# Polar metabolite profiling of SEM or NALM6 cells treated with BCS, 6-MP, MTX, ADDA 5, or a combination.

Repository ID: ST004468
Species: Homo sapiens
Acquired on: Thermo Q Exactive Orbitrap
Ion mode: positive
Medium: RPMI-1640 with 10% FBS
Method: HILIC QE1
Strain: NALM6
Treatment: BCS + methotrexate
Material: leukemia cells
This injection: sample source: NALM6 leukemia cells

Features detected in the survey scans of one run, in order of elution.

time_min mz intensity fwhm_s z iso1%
14.56 172.116 3.4e4 25 - -
14.56 187.180 3.3e4 20 - -
14.56 244.154 3.2e4 23 - -
14.58 166.064 4.5e4 47 - -
14.58 174.997 4.2e4 167 - -
14.58 224.055 3.9e4 38 - -
14.58 164.034 3.2e4 23 - -
14.67 99.079 6.1e5 7 - -
14.67 100.063 3.8e5 8 - -
14.67 114.066 1.3e5 7 - -
14.67 72.068 1.1e5 15 - -
14.67 709.934 6.1e4 10 - -
14.67 523.997 4.7e4 33 - -
14.67 336.326 3.7e4 11 - -
14.67 179.027 3.4e4 13 - -
14.69 124.091 9.7e4 15 - -
14.78 152.082 4.3e4 79 - -
14.80 120.065 3.2e5 51 - -
14.80 117.113 7.8e4 47 - -
14.80 180.029 4.4e4 8 - -
14.80 124.093 4.2e4 18 - -
14.80 100.039 3.5e4 56 - -
14.80 158.081 3.2e4 54 - -
14.83 409.072 2.8e5 16 1 16
14.83 414.026 1.0e5 20 - -
14.83 327.139 1.0e5 33 - -
14.83 436.009 5.2e4 13 - -
14.83 225.071 3.7e4 28 - -
14.83 168.946 3.6e4 49 - -
14.83 190.034 3.5e4 138 - -
14.83 164.082 3.4e4 31 - -
14.83 242.065 3.3e4 33 - -
14.83 159.099 3.2e4 11 - -
14.83 127.086 3.1e4 36 - -
14.86 507.260 4.5e4 61 - -
14.86 132.065 4.3e4 118 - -
14.86 272.185 3.8e4 25 - -
14.86 393.947 3.6e4 20 - -
14.86 238.167 3.2e4 36 - -
14.89 158.986 4.3e4 23 - -
14.89 140.070 4.1e4 133 - -
14.89 427.947 3.6e4 16 - -
14.89 171.040 3.5e4 95 - -
14.89 270.242 3.3e4 77 - -
14.89 97.039 3.2e4 29 - -
14.91 100.063 3.3e5 8 - -
14.91 85.076 5.0e4 26 - -
14.94 85.039 9.7e4 29 - -
14.94 734.981 5.9e4 28 - -
14.94 163.079 5.1e4 82 - -
14.94 168.029 4.6e4 136 - -
14.94 88.021 4.4e4 115 - -
14.94 72.044 4.2e4 97 - -
14.94 214.143 3.7e4 31 - -
14.94 186.039 3.6e4 113 - -
14.94 325.143 3.4e4 10 - -
14.94 282.221 3.3e4 21 - -
14.97 428.384 7.9e4 46 - -
14.97 424.965 7.3e4 16 - -
14.97 419.113 3.6e4 108 - -
14.97 378.900 3.4e4 18 - -
14.99 412.389 8.3e4 82 - -
14.99 358.367 6.5e4 39 - -
14.99 367.093 6.4e4 100 - -
14.99 166.013 4.4e4 61 - -
14.99 485.219 4.3e4 15 - -
14.99 182.009 3.7e4 77 - -
14.99 448.232 3.3e4 21 - -
14.99 169.133 3.2e4 39 - -
15.02 444.379 1.8e5 44 1 27
15.02 286.248 7.7e4 56 - -
15.02 110.071 4.1e4 85 - -
15.02 181.090 4.1e4 29 - -
15.02 118.122 3.7e4 15 - -
15.02 152.107 3.4e4 77 - -
15.05 472.912 6.9e4 23 - -
15.05 193.122 3.4e4 20 - -
15.08 868.904 5.5e4 10 - -
15.08 169.086 3.3e4 15 - -
15.10 140.045 3.5e4 98 - -
15.10 122.060 3.1e4 34 - -
15.13 456.937 4.1e5 24 1 15
15.13 430.000 3.6e5 23 1 14
15.13 434.956 1.1e5 23 - -
15.13 450.930 6.4e4 18 - -
15.13 478.919 6.0e4 24 - -
15.13 227.066 4.4e4 18 - -
15.13 301.089 3.7e4 10 - -
15.13 147.112 3.4e4 8 - -
15.13 178.071 3.3e4 8 - -
15.16 176.139 1.9e5 39 - -
15.16 115.123 1.4e5 33 - -
15.18 88.112 7.2e4 49 - -
15.18 97.076 3.5e4 28 - -
15.24 98.096 4.6e4 87 - -
15.24 100.075 4.3e4 87 - -
15.24 102.074 3.4e4 11 - -
15.27 177.127 3.6e4 16 - -
15.29 431.384 3.9e4 39 - -
15.29 149.059 3.7e4 21 - -
